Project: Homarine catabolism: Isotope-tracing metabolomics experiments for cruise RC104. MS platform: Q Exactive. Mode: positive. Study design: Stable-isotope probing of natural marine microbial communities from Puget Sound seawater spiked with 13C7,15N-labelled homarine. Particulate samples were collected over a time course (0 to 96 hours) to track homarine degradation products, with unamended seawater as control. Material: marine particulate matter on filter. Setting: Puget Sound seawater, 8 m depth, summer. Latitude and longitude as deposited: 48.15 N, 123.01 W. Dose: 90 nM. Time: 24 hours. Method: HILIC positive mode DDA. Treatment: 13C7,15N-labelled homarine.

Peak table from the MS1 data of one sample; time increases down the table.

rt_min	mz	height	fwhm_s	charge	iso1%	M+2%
1.78	398.217	1.0e4	39	-	-	-
1.78	469.247	9.7e3	25	-	-	-
1.78	314.217	9.3e3	9	-	-	-
1.81	135.102	2.9e4	30	-	-	-
1.81	105.070	1.6e4	36	-	-	-
1.81	238.201	1.5e4	22	-	-	-
1.81	291.144	1.5e4	16	-	-	-
1.81	340.212	1.4e4	38	-	-	-
1.81	223.133	1.4e4	31	-	-	-
1.81	109.065	1.4e4	55	-	-	-
1.81	371.183	1.4e4	22	-	-	-
1.81	432.281	1.4e4	22	-	-	-
1.81	362.232	1.3e4	39	-	-	-
1.81	223.154	1.2e4	21	-	-	-
1.81	347.185	1.1e4	36	-	-	-
1.81	344.207	1.1e4	47	-	-	-
1.81	163.112	9.7e3	34	-	-	-
1.81	424.233	9.7e3	12	-	-	-
1.81	169.086	9.1e3	22	-	-	-
1.81	336.180	8.5e3	41	-	-	-
1.81	151.112	7.0e3	10	-	-	-
1.83	193.143	5.3e4	21	-	-	-
1.83	210.170	3.8e4	21	-	-	-
1.83	410.254	2.7e4	36	-	-	-
1.83	394.207	2.0e4	28	-	-	-
1.83	494.260	1.7e4	30	-	-	-
1.83	336.201	1.5e4	25	-	-	-
1.83	169.122	1.3e4	37	-	-	-
1.83	274.201	1.2e4	33	-	-	-
1.83	424.184	1.2e4	10	-	-	-
1.83	123.117	1.1e4	34	-	-	-
1.83	144.138	1.1e4	62	-	-	-
1.83	390.176	1.0e4	21	-	-	-
1.83	165.112	9.9e3	25	-	-	-
1.83	394.222	9.7e3	34	-	-	-
1.83	466.229	9.6e3	15	-	-	-
1.83	135.080	8.8e3	18	-	-	-
1.83	229.199	8.1e3	7	-	-	-
1.83	354.191	8.0e3	16	-	-	-
1.83	524.234	7.2e3	10	-	-	-
